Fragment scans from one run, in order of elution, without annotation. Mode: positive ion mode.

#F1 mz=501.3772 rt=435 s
237.1115 9
255.1197 4
295.1520 4
333.1684 3
369.1930 3
499.3172 5
501.3766 100

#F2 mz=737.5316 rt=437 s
193.0819 2
219.1037 2
221.1157 2
303.1489 2
306.2487 2
363.1805 2
734.5666 2
735.4324 2
735.4928 2
735.6291 2
737.5310 100

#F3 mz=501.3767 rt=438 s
181.0832 7
195.0984 4
223.0920 4
237.1082 4
501.3748 100

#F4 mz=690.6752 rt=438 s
253.1423 4
408.4193 41
415.2861 6
426.4311 100
427.4330 35
428.4375 9
688.5922 5

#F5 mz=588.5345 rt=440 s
197.0749 87
585.4744 100
585.5247 70

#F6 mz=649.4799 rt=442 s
149.1306 3
175.1153 4
179.0644 3
181.0857 3
183.0637 2
186.1396 3
235.1324 3
277.2178 4
295.1504 2
301.2152 3
315.1953 3
351.1769 2
366.3796 3
369.2743 3
371.2562 51
372.2570 18
384.3839 4
647.4350 6
649.4775 100

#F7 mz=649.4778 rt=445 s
195.0993 4
235.1676 4
259.2045 6
263.2389 7
277.2112 7
293.1400 5
301.2127 6
315.1998 8
335.1854 4
341.2445 7
371.2557 74
372.2576 23
384.3815 5
578.4377 4
646.5142 13
647.4123 6
647.4769 9
647.5265 6
647.5863 6
649.4682 100

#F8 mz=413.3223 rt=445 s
223.0953 7
413.3240 100

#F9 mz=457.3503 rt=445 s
237.1106 3
267.1214 3
455.2481 4
457.3489 100

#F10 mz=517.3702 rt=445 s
515.3615 12
517.3720 100

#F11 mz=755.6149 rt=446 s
381.1861 4
473.3552 3
475.3730 12
487.3734 3
557.4507 3
752.5243 4
753.4915 5
753.5456 3
755.6143 100

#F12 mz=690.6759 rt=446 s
257.1870 4
265.2527 6
339.2287 12
371.1644 4
408.4218 26
409.4240 6
426.4308 100
427.4325 38
428.4388 5
617.4529 8
687.5740 5
688.5911 6

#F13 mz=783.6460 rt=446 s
181.0826 2
275.1984 2
355.2643 2
503.4073 6
531.4380 4
543.4380 5
781.5347 6
781.6545 3
783.6472 100

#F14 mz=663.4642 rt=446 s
175.1502 6
275.2052 5
309.2699 4
367.1727 6
661.3305 5
661.4902 5
663.4650 100

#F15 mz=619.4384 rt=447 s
193.0830 4
195.1017 3
393.9715 3
413.9731 7
415.9837 3
455.9815 4
457.9806 6
475.9944 6
477.9840 12
540.0078 18
558.0135 7
616.4818 3
617.3294 2
617.3992 5
617.4528 6
617.5145 19
619.4383 100

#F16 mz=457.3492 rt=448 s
177.0871 5
181.0840 8
457.3493 100

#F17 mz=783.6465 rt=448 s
237.1082 2
277.2166 2
339.2320 2
381.1873 1
479.2633 1
503.4048 6
531.4374 4
532.4484 2
781.5259 4
783.6462 100

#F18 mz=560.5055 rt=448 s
282.2810 66
283.2809 23
300.2896 100
301.2880 14
305.1794 7
557.4504 13

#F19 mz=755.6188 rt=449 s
179.0666 3
181.0473 4
351.1779 3
473.3606 5
475.3769 7
476.3781 5
477.3540 3
487.3756 4
488.3828 3
752.5194 8
753.5171 4
753.6805 3
755.6155 100

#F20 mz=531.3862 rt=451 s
195.0983 2
529.2524 2
529.4142 2
529.4663 2
531.3856 100

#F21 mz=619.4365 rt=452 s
179.1469 5
237.1111 4
245.2225 4
263.2395 3
269.9379 4
277.1426 4
289.9427 4
393.9649 5
413.9738 3
455.9875 3
475.9920 5
477.9933 12
540.0047 34
541.0070 5
558.0129 14
617.3406 4
617.4250 4
617.4747 5
619.4375 100

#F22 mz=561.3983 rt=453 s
209.1168 6
237.1086 10
558.4958 5
559.3836 8
559.4276 4
559.4655 5
561.3962 100

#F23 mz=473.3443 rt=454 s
471.3338 5
473.3458 100

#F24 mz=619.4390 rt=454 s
149.1341 3
393.9775 9
475.9959 4
477.9924 9
540.0050 21
558.0152 4
617.3171 4
617.4340 3
619.4411 100

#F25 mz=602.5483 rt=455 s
163.1489 28
181.0823 47
195.1033 25
197.0780 24
255.1270 26
324.3253 66
329.1646 25
342.3368 100
343.3373 34
599.5433 50
600.5365 28

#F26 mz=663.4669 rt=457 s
341.1607 6
495.2615 5
661.4405 10
661.5311 5
663.4692 100

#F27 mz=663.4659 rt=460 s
197.0740 6
660.5247 43
661.3578 6
661.4650 9
661.5294 14
663.4673 100

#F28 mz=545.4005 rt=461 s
223.0945 4
543.3140 5
545.4040 100

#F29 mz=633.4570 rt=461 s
197.0766 5
325.1623 6
352.3656 5
358.3119 5
359.3161 5
631.4470 5
631.5277 8
633.4537 100

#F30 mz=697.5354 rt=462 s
175.1486 4
541.4221 15
542.4374 4
555.4358 28
556.4401 7
694.4727 8
697.5361 100

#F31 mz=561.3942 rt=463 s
193.0858 4
282.2788 54
283.2812 7
300.2892 7
559.3835 13
561.3962 100

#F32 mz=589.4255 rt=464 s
181.0819 5
195.0985 4
197.0683 4
253.1016 6
573.3968 5
573.5621 7
589.4258 100

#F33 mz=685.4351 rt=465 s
329.1606 1
685.4342 100

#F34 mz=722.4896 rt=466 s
439.2021 16
495.2642 81
496.2674 28
497.2704 5
551.3274 100
552.3298 32
553.3337 5
607.3897 78
608.3936 43
609.3983 6
663.4514 57
664.4559 24
665.4601 7
685.4345 47
686.4344 8

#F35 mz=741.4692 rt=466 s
195.0995 5
255.1187 4
437.2181 6
439.1962 9
495.2676 83
496.2682 23
497.2643 7
551.3286 100
552.3309 34
553.3300 7
607.3923 71
608.3923 28
663.4516 52
664.4508 20
665.4639 6
738.4985 5

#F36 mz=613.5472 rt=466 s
195.1003 16
209.0765 13
237.1122 14
239.0942 17
251.1188 13
255.1191 13
267.1208 20
309.1561 17
313.1648 15
325.1595 22
329.1549 16
611.5157 100
613.5530 77

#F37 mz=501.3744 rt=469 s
181.0838 6
237.1081 4
277.1380 5
501.3741 100

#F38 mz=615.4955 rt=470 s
181.0819 35
183.0570 28
193.0819 46
195.1007 43
197.0742 42
295.1518 30
329.1557 26
351.1490 46
613.5536 100
615.4897 44

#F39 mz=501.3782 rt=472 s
195.1004 7
209.0791 3
237.1093 5
251.1245 4
501.3750 100

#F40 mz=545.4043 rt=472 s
487.3758 3
543.4418 4
545.4017 100

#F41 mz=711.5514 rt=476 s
253.1081 5
295.1571 7
323.1627 5
541.4264 20
542.4213 8
555.4404 20
556.4437 13
708.4940 20
709.4989 11
711.5566 100

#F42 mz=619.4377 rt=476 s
343.2578 6
540.0029 8
579.4462 4
617.4440 7
619.4380 100

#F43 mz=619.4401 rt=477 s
455.9917 5
540.0092 16
558.0302 3
617.4329 6
619.4404 100

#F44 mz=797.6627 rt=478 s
333.2048 5
795.5458 7
797.6636 100

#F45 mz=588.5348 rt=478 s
310.3119 100
311.3107 21
585.5031 10

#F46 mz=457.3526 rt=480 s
193.0812 5
457.3515 100

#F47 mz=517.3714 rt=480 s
181.0832 5
515.3651 9
515.4434 5
517.3724 100

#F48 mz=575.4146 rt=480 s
197.0781 4
296.2952 32
297.2990 5
314.2888 4
314.3136 6
573.3455 3
573.4048 6
575.4136 100

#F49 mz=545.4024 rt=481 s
543.4340 4
545.4046 100

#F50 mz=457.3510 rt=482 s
183.0625 5
195.1012 7
209.0828 5
457.3502 100

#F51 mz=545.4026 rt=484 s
193.0844 4
545.4023 100

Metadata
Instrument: maXis
This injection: method: LC-MS/MS, maXis Q-ToF, positive mode; material: synthetic acyl ester mixture with fatty acid C18:3; run type: standard
Study: Synthetic mixtures of acyl esters
